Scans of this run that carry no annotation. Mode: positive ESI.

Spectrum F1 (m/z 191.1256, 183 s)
77.045 : 10, 86.076 : 12, 115.088 : 69, 116.086 : 5, 117.067 : 100, 120.054 : 14, 145.979 : 10, 148.065 : 10, 148.977 : 15, 162.058 : 14, 172.053 : 13, 191.124 : 31

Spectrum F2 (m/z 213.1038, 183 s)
86.043 : 1, 86.078 : 2, 87.077 : 1, 98.029 : 1, 100.047 : 1, 105.024 : 2, 105.048 : 1, 123.051 : 2, 131.021 : 1, 137.069 : 1, 140.114 : 2, 146.013 : 1, 167.035 : 1, 171.139 : 2, 184.120 : 4, 185.020 : 1, 187.088 : 1, 211.102 : 5, 213.103 : 100

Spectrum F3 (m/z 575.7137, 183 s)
86.079 : 28, 98.076 : 54, 116.046 : 14, 118.061 : 21, 120.056 : 56, 154.053 : 16, 195.072 : 23, 197.125 : 57, 199.068 : 42, 217.089 : 33, 225.114 : 41, 227.056 : 43, 229.070 : 16, 229.108 : 33, 230.067 : 18, 233.082 : 19, 245.073 : 36, 342.111 : 32, 343.114 : 17, 344.112 : 100, 345.116 : 31, 455.174 : 28

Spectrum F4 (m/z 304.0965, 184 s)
86.078 : 5, 129.044 : 6, 132.057 : 7, 171.034 : 12, 184.038 : 7, 186.055 : 9, 188.107 : 20, 230.037 : 100, 231.037 : 7, 234.103 : 21, 240.091 : 4, 258.101 : 9, 286.090 : 35, 287.092 : 7, 304.096 : 38

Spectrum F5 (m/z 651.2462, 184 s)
86.077 : 5, 147.047 : 7, 215.098 : 5, 229.111 : 11, 244.082 : 100, 245.085 : 16, 309.118 : 12, 408.170 : 5

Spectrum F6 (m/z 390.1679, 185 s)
105.050 : 5, 120.058 : 17, 130.041 : 7, 132.056 : 35, 188.109 : 87, 189.111 : 13, 217.131 : 4, 231.107 : 4, 245.121 : 23, 273.110 : 31, 277.104 : 100, 278.108 : 12, 390.168 : 63

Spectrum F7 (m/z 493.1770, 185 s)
124.052 : 7, 138.027 : 4, 154.095 : 6, 194.082 : 100, 195.084 : 12, 215.100 : 7, 223.103 : 44, 224.107 : 10, 251.094 : 6, 269.103 : 7, 279.083 : 57, 280.087 : 6, 348.128 : 12, 349.135 : 5, 376.119 : 21, 377.124 : 7, 447.182 : 8, 493.175 : 14

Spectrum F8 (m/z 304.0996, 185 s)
105.052 : 9, 128.038 : 6, 129.047 : 9, 132.057 : 11, 171.036 : 12, 186.058 : 10, 188.107 : 26, 189.106 : 6, 207.053 : 6, 210.105 : 8, 230.040 : 100, 230.125 : 7, 231.040 : 24, 234.107 : 18, 240.099 : 10, 244.053 : 6, 258.104 : 15, 259.106 : 7, 286.091 : 58, 287.099 : 19, 288.096 : 8, 304.098 : 45

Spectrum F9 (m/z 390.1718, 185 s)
117.036 : 7, 120.060 : 22, 130.044 : 9, 131.048 : 4, 132.057 : 41, 144.055 : 5, 159.078 : 4, 188.111 : 99, 189.114 : 15, 231.111 : 6, 245.122 : 27, 246.125 : 5, 273.112 : 38, 274.117 : 8, 277.107 : 100, 278.111 : 14, 390.172 : 78

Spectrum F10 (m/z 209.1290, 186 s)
86.078 : 10, 86.123 : 11, 98.046 : 10, 114.068 : 15, 115.092 : 78, 120.066 : 10, 123.072 : 15, 131.017 : 14, 132.990 : 20, 135.084 : 11, 136.074 : 10, 137.037 : 10, 153.075 : 54, 169.004 : 11, 179.129 : 11, 182.074 : 11, 183.116 : 20, 191.127 : 61, 192.129 : 13, 207.058 : 23, 207.144 : 13, 209.128 : 100

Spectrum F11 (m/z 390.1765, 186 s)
86.084 : 10, 105.055 : 6, 117.050 : 7, 118.046 : 8, 120.059 : 35, 130.042 : 11, 131.050 : 6, 132.059 : 47, 133.057 : 6, 156.055 : 6, 159.076 : 6, 188.112 : 100, 189.115 : 12, 231.117 : 6, 232.058 : 8, 245.126 : 28, 255.106 : 6, 273.113 : 46, 277.110 : 96, 278.106 : 7, 360.091 : 11, 390.175 : 74

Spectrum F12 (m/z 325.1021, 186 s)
108.026 : 8, 109.059 : 9, 110.062 : 5, 111.036 : 6, 116.050 : 6, 117.040 : 6, 119.049 : 6, 120.062 : 38, 130.046 : 8, 132.059 : 36, 133.065 : 6, 165.076 : 6, 166.094 : 6, 178.056 : 100, 179.060 : 7, 179.087 : 9, 185.134 : 5, 207.071 : 6, 244.085 : 5, 276.128 : 30, 323.107 : 7, 325.103 : 12

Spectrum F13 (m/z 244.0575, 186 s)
79.044 : 13, 86.083 : 24, 91.041 : 31, 98.042 : 14, 104.021 : 11, 107.041 : 7, 120.060 : 27, 143.061 : 11, 155.049 : 14, 168.058 : 9, 170.072 : 50, 171.069 : 9, 188.064 : 8, 198.058 : 100, 198.117 : 13, 199.066 : 12, 200.085 : 8, 203.059 : 7, 216.068 : 93, 217.052 : 20, 228.195 : 8, 244.060 : 8

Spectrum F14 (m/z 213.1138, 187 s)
84.941 : 1, 86.081 : 1, 87.088 : 1, 99.048 : 1, 100.061 : 1, 110.059 : 1, 113.012 : 1, 113.076 : 1, 114.072 : 1, 125.056 : 1, 134.053 : 1, 134.085 : 1, 135.100 : 1, 162.986 : 1, 168.105 : 1, 183.127 : 1, 185.044 : 1, 187.098 : 1, 190.098 : 1, 192.050 : 1, 195.063 : 1, 213.114 : 100

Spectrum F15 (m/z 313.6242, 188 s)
86.083 : 15, 116.053 : 83, 132.035 : 5, 160.027 : 18, 178.036 : 93, 179.040 : 7, 183.124 : 6, 186.072 : 5, 188.019 : 14, 205.043 : 6, 206.026 : 49, 207.031 : 6, 255.088 : 6, 273.096 : 100, 274.098 : 11, 301.087 : 64, 302.091 : 12

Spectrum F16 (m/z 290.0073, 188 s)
86.083 : 6, 132.025 : 6, 170.991 : 3, 172.016 : 3, 174.034 : 4, 185.025 : 4, 188.974 : 6, 198.012 : 4, 198.994 : 6, 210.024 : 8, 211.027 : 4, 215.980 : 38, 216.980 : 5, 217.977 : 6, 218.014 : 3, 226.986 : 13, 227.986 : 4, 244.008 : 56, 244.108 : 3, 245.014 : 10, 246.001 : 5, 290.005 : 100

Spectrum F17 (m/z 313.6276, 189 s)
86.084 : 19, 116.054 : 99, 117.058 : 6, 160.029 : 10, 178.037 : 51, 183.126 : 9, 186.075 : 6, 206.029 : 18, 273.099 : 100, 274.103 : 16, 301.089 : 92, 302.093 : 13

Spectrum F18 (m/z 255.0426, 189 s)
128.031 : 4, 140.029 : 3, 154.044 : 22, 155.044 : 5, 179.038 : 4, 180.044 : 3, 181.052 : 71, 182.037 : 4, 182.055 : 8, 209.043 : 25, 227.051 : 80, 228.055 : 15, 237.035 : 10, 255.043 : 100

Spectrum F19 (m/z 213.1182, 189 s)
79.028 : 2, 86.079 : 4, 90.935 : 2, 97.089 : 2, 114.063 : 2, 121.079 : 2, 134.004 : 1, 137.087 : 2, 139.092 : 3, 141.127 : 3, 148.955 : 2, 149.112 : 1, 156.139 : 3, 159.113 : 2, 194.101 : 3, 210.245 : 1, 211.136 : 2, 213.118 : 100

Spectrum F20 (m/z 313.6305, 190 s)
86.085 : 19, 116.056 : 82, 132.039 : 6, 160.031 : 17, 178.039 : 94, 179.041 : 12, 183.126 : 7, 188.022 : 16, 206.031 : 56, 207.033 : 5, 255.094 : 5, 273.101 : 100, 274.105 : 14, 301.093 : 56, 302.096 : 9

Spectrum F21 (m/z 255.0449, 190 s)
154.045 : 19, 181.054 : 62, 182.060 : 7, 195.084 : 7, 209.043 : 21, 210.051 : 4, 227.053 : 96, 228.058 : 22, 237.036 : 13, 238.036 : 4, 255.044 : 100

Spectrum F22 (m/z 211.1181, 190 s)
86.086 : 15, 97.071 : 1, 98.049 : 4, 99.050 : 2, 107.035 : 1, 114.078 : 6, 122.086 : 2, 135.093 : 1, 136.096 : 1, 138.059 : 1, 138.110 : 5, 154.054 : 7, 155.134 : 1, 164.123 : 4, 165.002 : 1, 167.132 : 1, 178.209 : 1, 183.130 : 7, 185.143 : 1, 192.113 : 2, 194.097 : 2, 211.119 : 100

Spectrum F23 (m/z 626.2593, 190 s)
116.057 : 18, 160.032 : 11, 178.041 : 43, 183.128 : 41, 184.132 : 4, 188.025 : 11, 206.033 : 43, 211.120 : 73, 212.123 : 8, 229.129 : 12, 273.104 : 91, 274.106 : 12, 301.096 : 65, 302.099 : 10, 326.171 : 100, 327.173 : 18, 398.138 : 79, 399.141 : 20, 483.217 : 7, 511.208 : 22, 512.212 : 7

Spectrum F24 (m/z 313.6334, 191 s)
86.085 : 15, 116.056 : 79, 132.039 : 10, 133.023 : 4, 160.031 : 14, 178.041 : 83, 179.041 : 5, 183.128 : 10, 188.026 : 12, 200.141 : 6, 205.048 : 7, 206.032 : 59, 207.034 : 8, 273.104 : 100, 274.107 : 20, 301.096 : 67, 302.097 : 13

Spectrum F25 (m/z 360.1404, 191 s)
103.026 : 35, 155.055 : 25, 156.062 : 31, 157.068 : 11, 167.055 : 12, 168.062 : 28, 169.068 : 12, 170.078 : 21, 182.075 : 17, 194.074 : 14, 198.069 : 11, 214.062 : 16, 258.121 : 32, 270.118 : 62, 282.116 : 48, 283.119 : 10, 296.129 : 15, 300.126 : 78, 301.129 : 10, 314.138 : 19, 358.206 : 22, 360.140 : 100

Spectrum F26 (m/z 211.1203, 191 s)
81.060 : 2, 86.084 : 20, 97.053 : 2, 98.048 : 9, 99.050 : 3, 114.078 : 7, 115.045 : 2, 127.067 : 2, 137.088 : 2, 138.110 : 7, 154.055 : 10, 155.059 : 3, 155.135 : 8, 164.121 : 2, 168.117 : 2, 183.131 : 9, 184.136 : 2, 185.143 : 3, 192.117 : 2, 193.116 : 2, 196.042 : 2, 211.121 : 100

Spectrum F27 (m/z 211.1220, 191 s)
84.952 : 1, 86.086 : 13, 87.088 : 2, 95.077 : 2, 98.050 : 8, 99.027 : 1, 114.077 : 10, 121.063 : 1, 123.076 : 1, 135.072 : 2, 138.111 : 7, 142.051 : 2, 148.059 : 2, 154.025 : 3, 154.061 : 5, 156.143 : 1, 169.048 : 2, 183.128 : 9, 194.096 : 3, 195.077 : 1, 195.100 : 1, 211.122 : 100

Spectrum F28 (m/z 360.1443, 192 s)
103.028 : 26, 155.056 : 12, 156.064 : 22, 167.055 : 14, 168.063 : 25, 170.078 : 13, 182.079 : 13, 202.103 : 15, 214.064 : 12, 223.158 : 11, 230.094 : 14, 244.103 : 11, 258.128 : 13, 270.121 : 53, 282.119 : 42, 296.136 : 19, 300.128 : 60, 301.131 : 12, 314.146 : 23, 342.135 : 18, 358.215 : 28, 360.146 : 100

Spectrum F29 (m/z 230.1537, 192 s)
86.088 : 70, 87.089 : 6, 99.070 : 23, 132.089 : 100, 133.092 : 7, 181.081 : 10, 184.150 : 6, 212.146 : 5

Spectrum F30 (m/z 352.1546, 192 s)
123.044 : 9, 179.101 : 52, 180.105 : 5, 194.099 : 7, 235.086 : 100, 236.087 : 13, 352.154 : 44

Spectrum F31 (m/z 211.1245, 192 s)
86.087 : 18, 98.051 : 3, 110.045 : 2, 114.084 : 4, 115.043 : 1, 126.115 : 1, 128.078 : 1, 138.116 : 4, 139.117 : 1, 154.058 : 8, 155.137 : 2, 156.140 : 1, 165.089 : 1, 165.126 : 1, 166.994 : 1, 167.134 : 3, 168.090 : 1, 168.122 : 1, 180.069 : 1, 183.130 : 5, 193.094 : 1, 211.125 : 100

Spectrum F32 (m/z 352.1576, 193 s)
84.034 : 7, 96.071 : 7, 116.061 : 7, 120.070 : 11, 123.045 : 11, 137.095 : 15, 144.066 : 6, 151.071 : 5, 165.102 : 5, 179.103 : 72, 180.092 : 6, 193.119 : 8, 194.101 : 25, 206.085 : 5, 215.059 : 6, 235.088 : 100, 236.089 : 13, 252.096 : 7, 279.183 : 7, 306.125 : 9, 350.196 : 6, 352.157 : 70

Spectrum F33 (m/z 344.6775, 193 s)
84.035 : 14, 86.087 : 8, 115.043 : 6, 120.069 : 11, 123.081 : 7, 130.036 : 10, 137.063 : 6, 147.063 : 18, 151.073 : 7, 151.109 : 10, 152.081 : 7, 153.088 : 18, 156.032 : 6, 186.083 : 6, 193.156 : 22, 209.130 : 24, 221.147 : 35, 222.152 : 7, 227.083 : 14, 244.106 : 21, 249.139 : 100, 313.138 : 6

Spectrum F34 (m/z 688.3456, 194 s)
86.086 : 10, 137.096 : 7, 147.061 : 8, 153.088 : 9, 193.155 : 23, 194.157 : 8, 206.061 : 6, 221.146 : 23, 229.138 : 21, 244.109 : 49, 249.139 : 100, 250.143 : 10, 251.082 : 22, 326.179 : 48, 327.173 : 7, 336.167 : 8, 364.158 : 11, 440.214 : 51, 441.219 : 10, 447.154 : 6, 541.219 : 7, 686.307 : 6

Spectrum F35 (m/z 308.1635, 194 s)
119.039 : 7, 123.035 : 9, 127.101 : 9, 136.065 : 84, 137.069 : 6, 147.034 : 4, 165.042 : 36, 182.068 : 100, 183.072 : 8

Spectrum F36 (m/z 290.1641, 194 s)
110.064 : 4, 116.064 : 3, 133.051 : 3, 148.076 : 7, 159.070 : 4, 164.067 : 3, 168.043 : 6, 176.070 : 4, 178.044 : 4, 204.062 : 9, 205.071 : 8, 247.115 : 8, 248.121 : 62, 249.124 : 5, 251.130 : 3, 262.176 : 5, 290.165 : 100

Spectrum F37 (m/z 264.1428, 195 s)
99.074 : 11, 120.072 : 91, 121.075 : 8, 166.076 : 100, 167.078 : 9, 218.140 : 5

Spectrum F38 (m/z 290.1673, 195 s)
132.070 : 3, 137.059 : 2, 148.078 : 5, 149.094 : 2, 164.068 : 4, 168.042 : 3, 174.087 : 2, 176.070 : 5, 177.072 : 3, 192.104 : 3, 204.065 : 10, 205.071 : 7, 206.074 : 3, 242.146 : 3, 244.027 : 2, 247.113 : 9, 248.124 : 47, 249.128 : 6, 251.149 : 2, 252.137 : 3, 288.150 : 5, 290.169 : 100

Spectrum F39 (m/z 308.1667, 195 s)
91.053 : 5, 118.075 : 7, 119.037 : 15, 123.035 : 25, 127.098 : 10, 136.066 : 100, 137.070 : 9, 165.042 : 47, 165.090 : 6, 165.128 : 6, 166.044 : 13, 182.071 : 97, 183.073 : 7, 184.123 : 5, 192.054 : 6, 192.124 : 20, 207.056 : 9, 258.100 : 6, 262.110 : 9, 306.163 : 16, 306.197 : 6, 308.170 : 8

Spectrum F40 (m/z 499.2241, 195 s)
86.089 : 19, 122.054 : 18, 156.073 : 37, 165.054 : 19, 166.073 : 21, 169.072 : 19, 180.088 : 47, 182.102 : 30, 184.064 : 29, 208.107 : 22, 209.114 : 44, 217.117 : 17, 229.138 : 82, 243.079 : 19, 244.117 : 100, 272.111 : 20, 315.155 : 32, 316.156 : 23, 343.145 : 95, 354.198 : 18, 371.142 : 30, 496.192 : 21

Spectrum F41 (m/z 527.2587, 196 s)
172.065 : 18, 185.037 : 5, 200.060 : 100, 201.063 : 13, 229.142 : 20, 271.130 : 32, 272.131 : 4, 299.122 : 33, 300.126 : 7

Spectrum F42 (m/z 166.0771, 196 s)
82.060 : 56, 83.071 : 8, 84.954 : 57, 85.065 : 12, 92.045 : 10, 93.065 : 8, 95.080 : 9, 96.073 : 39, 102.045 : 8, 111.048 : 10, 111.111 : 55, 112.114 : 8, 120.074 : 100, 121.059 : 15, 122.075 : 13, 133.074 : 11, 135.085 : 9, 138.120 : 71, 139.077 : 13, 139.117 : 19, 149.125 : 10, 154.053 : 10

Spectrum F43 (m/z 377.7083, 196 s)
86.090 : 12, 94.060 : 13, 115.079 : 12, 116.061 : 15, 120.072 : 16, 130.044 : 22, 144.035 : 14, 147.067 : 22, 174.118 : 100, 188.128 : 34, 206.041 : 13, 227.091 : 15, 244.116 : 60, 261.141 : 15, 266.119 : 17, 273.118 : 13, 287.197 : 44, 301.114 : 20, 304.090 : 12, 315.195 : 56, 316.192 : 13, 329.111 : 12

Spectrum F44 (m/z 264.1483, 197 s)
107.039 : 4, 120.075 : 100, 121.076 : 11, 166.079 : 81, 167.081 : 6, 255.837 : 4

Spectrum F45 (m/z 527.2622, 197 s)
172.068 : 16, 185.040 : 5, 200.062 : 100, 201.065 : 13, 229.145 : 21, 271.132 : 31, 272.133 : 5, 299.126 : 46, 300.127 : 7

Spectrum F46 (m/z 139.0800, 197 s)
96.062 : 7, 108.073 : 3, 108.947 : 2, 109.071 : 17, 110.076 : 4, 121.069 : 26, 124.045 : 3, 139.081 : 100

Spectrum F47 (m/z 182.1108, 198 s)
80.045 : 10, 82.059 : 2, 94.062 : 7, 113.034 : 2, 113.959 : 3, 123.086 : 2, 126.050 : 8, 130.092 : 3, 136.106 : 34, 137.105 : 3, 138.088 : 3, 138.131 : 3, 139.063 : 3, 153.094 : 3, 153.133 : 7, 154.130 : 4, 155.117 : 4, 156.117 : 2, 164.068 : 3, 167.000 : 2, 169.027 : 3, 182.110 : 100

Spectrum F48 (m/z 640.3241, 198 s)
116.066 : 12, 119.057 : 6, 146.066 : 6, 174.060 : 12, 183.143 : 38, 192.070 : 58, 202.053 : 10, 211.137 : 42, 212.141 : 6, 220.064 : 52, 221.068 : 6, 229.147 : 9, 287.140 : 100, 288.143 : 12, 315.134 : 43, 316.136 : 6, 326.196 : 64, 327.200 : 12, 360.181 : 10, 412.184 : 48, 413.187 : 14, 525.267 : 13

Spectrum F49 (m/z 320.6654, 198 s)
86.092 : 31, 116.067 : 68, 119.058 : 21, 145.050 : 9, 146.030 : 6, 146.068 : 17, 147.050 : 9, 166.048 : 13, 174.059 : 13, 183.145 : 7, 192.071 : 70, 193.074 : 11, 193.098 : 10, 194.080 : 6, 202.055 : 6, 220.064 : 67, 274.113 : 10, 287.140 : 100, 288.138 : 16, 315.134 : 85, 316.138 : 25, 319.097 : 6

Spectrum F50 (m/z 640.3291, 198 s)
116.068 : 15, 174.062 : 9, 183.144 : 36, 184.149 : 7, 192.071 : 54, 202.055 : 8, 211.139 : 63, 212.143 : 8, 220.067 : 43, 229.149 : 13, 287.144 : 100, 288.146 : 22, 315.138 : 66, 316.141 : 14, 326.199 : 92, 327.202 : 20, 360.183 : 22, 412.187 : 68, 413.193 : 15, 497.277 : 6, 525.265 : 16, 526.271 : 9

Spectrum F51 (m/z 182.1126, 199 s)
80.047 : 19, 111.118 : 9, 113.962 : 6, 115.942 : 5, 121.075 : 5, 123.089 : 9, 126.048 : 6, 126.073 : 5, 133.061 : 6, 135.051 : 5, 136.108 : 25, 137.123 : 8, 138.075 : 5, 139.960 : 4, 153.098 : 5, 153.134 : 13, 155.113 : 14, 161.987 : 7, 165.093 : 10, 169.057 : 9, 177.977 : 5, 182.112 : 100

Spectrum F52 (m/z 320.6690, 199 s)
86.095 : 28, 116.067 : 56, 119.058 : 11, 146.029 : 6, 146.064 : 18, 147.050 : 11, 173.065 : 5, 174.063 : 12, 183.146 : 13, 192.072 : 60, 193.074 : 10, 202.056 : 6, 220.067 : 42, 231.081 : 6, 245.098 : 6, 246.123 : 7, 269.133 : 7, 274.119 : 6, 287.144 : 100, 288.146 : 13, 315.136 : 48, 316.137 : 13

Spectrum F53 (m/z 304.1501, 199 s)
115.052 : 14, 117.054 : 7, 130.061 : 5, 138.121 : 5, 153.100 : 12, 156.079 : 8, 157.082 : 5, 170.056 : 6, 184.079 : 6, 186.085 : 9, 188.139 : 13, 209.165 : 22, 212.069 : 5, 230.077 : 100, 230.149 : 7, 231.085 : 19, 234.145 : 6, 258.143 : 9, 286.140 : 49, 287.144 : 12, 302.148 : 5, 304.151 : 17

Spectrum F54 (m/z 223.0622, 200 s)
82.063 : 9, 91.055 : 10, 97.987 : 11, 118.994 : 12, 122.041 : 11, 125.046 : 10, 130.085 : 9, 138.047 : 9, 152.122 : 12, 153.020 : 11, 160.952 : 13, 161.044 : 9, 162.025 : 13, 178.079 : 9, 178.109 : 12, 190.993 : 18, 196.974 : 21, 200.976 : 10, 209.011 : 85, 210.012 : 15, 211.019 : 10, 223.063 : 100

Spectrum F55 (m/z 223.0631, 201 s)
118.057 : 27, 120.074 : 27, 123.071 : 40, 125.058 : 33, 129.109 : 49, 137.059 : 36, 147.100 : 29, 167.156 : 38, 176.104 : 45, 177.966 : 67, 178.131 : 27, 178.964 : 53, 179.053 : 47, 190.994 : 62, 194.996 : 59, 197.127 : 35, 207.032 : 37, 208.098 : 41, 209.003 : 62, 210.012 : 32, 213.137 : 38, 223.062 : 100

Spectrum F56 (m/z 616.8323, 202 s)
86.095 : 32, 130.066 : 14, 180.101 : 43, 181.104 : 19, 182.118 : 12, 182.149 : 11, 200.107 : 12, 221.123 : 10, 223.184 : 12, 227.101 : 26, 229.116 : 15, 229.158 : 11, 244.129 : 12, 245.121 : 16, 251.176 : 15, 279.170 : 100, 280.173 : 17, 307.169 : 19, 344.182 : 53, 404.216 : 15, 445.239 : 21, 445.747 : 10

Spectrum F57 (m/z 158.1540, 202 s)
128.939 : 3, 158.153 : 100

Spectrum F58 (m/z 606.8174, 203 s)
86.096 : 7, 120.081 : 10, 136.075 : 59, 154.121 : 14, 155.080 : 18, 183.151 : 7, 213.089 : 10, 217.132 : 11, 227.100 : 6, 230.113 : 100, 231.116 : 12, 245.129 : 7, 281.187 : 5, 337.226 : 19, 338.219 : 4, 344.180 : 21, 365.218 : 19, 399.203 : 5, 472.245 : 12, 583.323 : 10, 584.319 : 5, 594.318 : 9

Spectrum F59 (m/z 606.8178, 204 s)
119.048 : 7, 120.081 : 11, 126.053 : 9, 136.075 : 74, 154.121 : 14, 155.083 : 17, 182.121 : 11, 183.149 : 8, 213.083 : 7, 217.135 : 19, 227.104 : 11, 230.113 : 100, 231.115 : 19, 245.127 : 9, 281.183 : 9, 337.224 : 24, 344.182 : 34, 345.191 : 7, 365.217 : 24, 455.267 : 8, 583.323 : 13, 594.326 : 9

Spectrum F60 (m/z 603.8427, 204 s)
86.096 : 14, 116.065 : 10, 120.083 : 10, 136.076 : 47, 152.105 : 12, 154.121 : 17, 155.080 : 24, 183.148 : 12, 213.090 : 16, 217.131 : 15, 227.099 : 11, 230.113 : 100, 231.118 : 9, 245.125 : 13, 337.223 : 17, 342.181 : 10, 344.184 : 29, 345.179 : 12, 365.220 : 22, 455.266 : 15, 583.319 : 28, 594.326 : 14

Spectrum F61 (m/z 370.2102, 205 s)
86.095 : 13, 132.101 : 5, 160.049 : 13, 178.061 : 58, 179.064 : 6, 183.148 : 23, 188.044 : 8, 206.054 : 26, 207.061 : 7, 211.145 : 11, 229.154 : 64, 230.157 : 10, 273.135 : 100, 274.136 : 22, 301.130 : 77, 302.132 : 8

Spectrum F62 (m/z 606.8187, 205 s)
86.094 : 19, 136.076 : 52, 152.104 : 10, 155.078 : 13, 183.149 : 10, 199.107 : 12, 202.087 : 10, 213.086 : 12, 215.141 : 12, 217.135 : 17, 223.139 : 12, 227.106 : 13, 230.112 : 100, 231.115 : 10, 244.130 : 11, 245.124 : 13, 337.217 : 20, 344.183 : 38, 365.218 : 28, 399.204 : 10, 472.251 : 10, 583.323 : 17

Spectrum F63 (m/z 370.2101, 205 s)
86.095 : 19, 132.057 : 5, 132.103 : 5, 160.050 : 11, 178.059 : 48, 179.063 : 8, 183.150 : 24, 188.046 : 7, 206.054 : 39, 207.060 : 6, 211.143 : 12, 229.154 : 94, 230.158 : 9, 273.135 : 100, 274.138 : 16, 301.129 : 81, 302.131 : 10

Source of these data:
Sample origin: Escherichia coli
Acquired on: maXis 4G
Medium: tryptic soy broth
Extract: solid-phase extraction, methanol eluate
Material: culture supernatant
Project: AMG Bloom Attack
Tags: bacteria, cultures, bloom
